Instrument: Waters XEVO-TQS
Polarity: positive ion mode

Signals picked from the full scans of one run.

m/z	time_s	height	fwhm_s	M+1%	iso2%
578.644	253	8.3e6	41	-	-
334.820	253	8.0e6	73	-	-
346.150	253	8.0e6	44	-	-
123.939	256	1.6e7	82	-	-
584.021	256	9.3e6	25	-	-
731.048	256	8.6e6	38	-	-
730.728	269	8.0e6	25	-	-
124.323	272	1.2e7	70	-	-
165.042	272	1.2e7	161	-	-
165.106	272	1.2e7	95	-	-
164.145	272	9.5e6	19	-	-
714.790	272	9.1e6	22	-	-
714.918	272	8.3e6	22	-	-
714.854	272	7.9e6	25	-	-
124.067	275	1.8e7	60	-	-
124.003	275	1.6e7	85	-	-
164.722	275	1.1e7	57	-	-
164.017	275	8.2e6	16	-	-
140.265	278	2.7e7	54	-	-
139.561	278	2.0e7	51	-	-
165.170	278	1.1e7	127	-	-
180.663	278	1.1e7	22	-	-
730.984	278	8.7e6	32	-	-
730.856	278	8.1e6	35	-	-
139.881	282	3.9e7	47	-	-
140.137	282	3.9e7	51	-	-
140.073	282	3.9e7	47	-	-
139.945	282	3.8e7	54	-	-
140.009	282	3.8e7	47	-	-
139.753	282	3.8e7	47	-	-
139.817	282	3.6e7	57	-	-
140.201	282	3.5e7	51	-	-
139.689	282	3.3e7	54	-	-
139.625	282	3.0e7	51	-	-
140.329	282	1.9e7	57	-	-
124.259	282	1.8e7	70	-	-
164.914	282	1.7e7	54	-	-
123.747	282	1.5e7	66	-	-
164.786	282	1.5e7	63	-	-
164.978	282	1.4e7	47	-	-
150.445	282	1.4e7	70	-	-
181.111	282	1.2e7	60	-	-
164.658	282	1.0e7	32	-	-
165.298	282	9.8e6	51	-	-
164.593	282	9.5e6	25	-	-
142.058	282	8.8e6	25	-	-
158.063	282	7.8e6	32	-	-
730.920	285	8.4e6	22	-	-
138.921	288	1.3e8	19	-	-
138.985	288	1.3e8	16	-	-
139.049	288	1.3e8	16	-	-
138.857	288	1.3e8	13	-	-
139.113	288	1.3e8	13	-	-
139.177	288	1.3e8	16	-	-
138.792	288	1.3e8	13	-	-
139.241	288	1.2e8	13	-	-
121.186	288	2.2e7	19	-	-
120.930	288	2.1e7	25	-	-
122.275	288	1.4e7	16	-	-
401.779	288	1.2e7	82	-	-
401.715	288	1.1e7	25	-	-
402.611	288	8.4e6	57	-	-
515.978	288	8.1e6	63	-	-
149.996	291	3.1e7	70	-	-
149.932	291	2.9e7	70	-	-
149.804	291	2.9e7	70	-	-
150.189	291	2.8e7	70	-	-
430.265	291	1.2e7	79	-	-
149.612	291	1.1e7	51	-	-
358.825	291	1.1e7	38	-	-
540.430	291	1.1e7	282	-	-
358.633	291	1.0e7	54	-	-
429.881	291	9.3e6	28	-	-
358.121	291	9.2e6	25	-	-
711.270	291	8.6e6	152	-	-
798.511	291	8.5e6	98	-	-
387.888	291	8.1e6	104	-	-
326.626	291	8.1e6	28	-	-
362.730	291	8.1e6	114	-	-
149.868	294	2.8e7	70	-	-
149.740	294	2.5e7	70	-	-
359.210	294	1.2e7	54	-	-
584.213	294	1.1e7	460	-	-
518.218	294	1.1e7	47	-	-
358.953	294	1.1e7	32	-	-
584.469	294	1.1e7	457	-	-
606.296	294	1.1e7	76	-	-
326.049	294	1.0e7	130	-	-
474.242	294	1.0e7	209	-	-
683.938	294	9.8e6	35	-	-
606.488	294	9.3e6	66	-	-
584.533	294	9.2e6	215	-	-
430.393	294	9.1e6	38	-	-
430.009	294	9.0e6	44	-	-
430.073	294	9.0e6	51	-	-
606.360	294	8.8e6	79	-	-
666.656	294	8.5e6	92	-	-
326.498	294	8.5e6	136	-	-
326.561	294	8.3e6	57	-	-
346.150	294	8.3e6	16	-	-
628.251	294	8.2e6	25	-	-
496.262	294	7.9e6	76	-	-
150.060	297	3.1e7	70	-	-
150.253	297	3.0e7	70	-	-
150.317	297	2.6e7	70	-	-
150.381	297	2.3e7	70	-	-
149.676	297	1.9e7	70	-	-
710.950	297	1.1e7	228	-	-
754.474	297	1.1e7	209	-	-
606.424	297	9.8e6	206	-	-
358.505	297	9.8e6	35	-	-
518.154	297	9.5e6	25	-	-
584.597	297	9.5e6	120	-	-
628.379	297	9.4e6	63	-	-
584.661	297	9.2e6	51	-	-
518.474	297	9.0e6	63	-	-
358.569	297	9.0e6	38	-	-
474.498	297	9.0e6	32	-	-
562.193	297	8.9e6	35	-	-
684.066	297	8.8e6	22	-	-
711.206	297	8.6e6	326	-	-
621.658	297	8.2e6	47	-	-
446.525	297	7.8e6	41	-	-
150.125	301	3.1e7	70	-	-
359.018	301	1.2e7	51	-	-
518.282	301	1.2e7	209	-	-
430.137	301	1.1e7	57	-	-
683.810	301	9.9e6	19	-	-
684.130	301	9.7e6	28	-	-
518.410	301	9.6e6	47	-	-
684.258	301	9.4e6	16	-	-
430.329	301	9.3e6	38	-	-
540.046	301	9.3e6	85	-	-
496.454	301	8.9e6	44	-	-
359.338	301	8.7e6	35	-	-
540.622	301	8.5e6	35	-	-
445.693	301	8.2e6	66	-	-
797.807	301	8.0e6	38	-	-
628.443	301	7.8e6	35	-	-
711.334	301	7.8e6	28	-	-
584.405	304	1.2e7	383	-	-
359.146	304	1.2e7	57	-	-
562.257	304	1.1e7	285	-	-
684.002	304	1.0e7	32	-	-
518.346	304	1.0e7	82	-	-
430.201	304	1.0e7	66	-	-
358.697	304	1.0e7	44	-	-
518.538	304	1.0e7	32	-	-
490.565	304	9.9e6	92	-	-
606.232	304	9.9e6	25	-	-
516.042	304	8.9e6	82	-	-
540.558	304	8.8e6	386	-	-
584.789	304	7.8e6	19	-	-
584.149	307	1.0e7	264	-	-
562.449	307	9.8e6	294	-	-
540.174	307	9.4e6	225	-	-
540.110	307	8.4e6	95	-	-
518.090	307	8.1e6	25	-	-
123.747	329	1.2e7	73	-	-
123.875	332	1.5e7	73	-	-
164.914	332	1.2e7	76	-	-
165.042	332	1.1e7	60	-	-
124.323	332	1.1e7	63	-	-
164.850	332	1.1e7	73	-	-
164.658	332	9.3e6	63	-	-
165.170	335	1.3e7	60	-	-
165.106	335	1.3e7	51	-	-
164.978	335	1.1e7	66	-	-
139.945	339	2.6e7	70	-	-
123.939	339	1.5e7	63	-	-
124.195	339	1.5e7	66	-	-
140.329	339	1.3e7	60	-	-
124.259	339	1.2e7	63	-	-
180.855	339	1.0e7	89	-	-
180.791	339	1.0e7	85	-	-
164.722	339	9.7e6	70	-	-
139.497	339	7.9e6	60	-	-
140.073	342	3.1e7	66	-	-
139.881	342	2.8e7	66	-	-
139.753	342	2.7e7	66	-	-
140.137	342	2.7e7	66	-	-
139.689	342	2.2e7	63	-	-
139.625	342	2.0e7	66	-	-
124.131	342	1.8e7	63	-	-
124.067	342	1.6e7	63	-	-
123.811	342	1.4e7	73	-	-
164.786	342	1.2e7	66	-	-
123.683	342	1.1e7	60	-	-
165.298	342	9.5e6	44	-	-
123.619	342	8.0e6	54	-	-
140.009	345	2.9e7	66	-	-
139.817	345	2.8e7	66	-	-
140.201	345	2.5e7	66	-	-
139.561	345	1.7e7	63	-	-
124.003	345	1.6e7	63	-	-
181.175	345	1.0e7	66	-	-
181.111	345	1.0e7	108	-	-
181.239	345	8.6e6	66	-	-
140.265	348	2.3e7	66	-	-
165.234	348	1.1e7	57	-	-
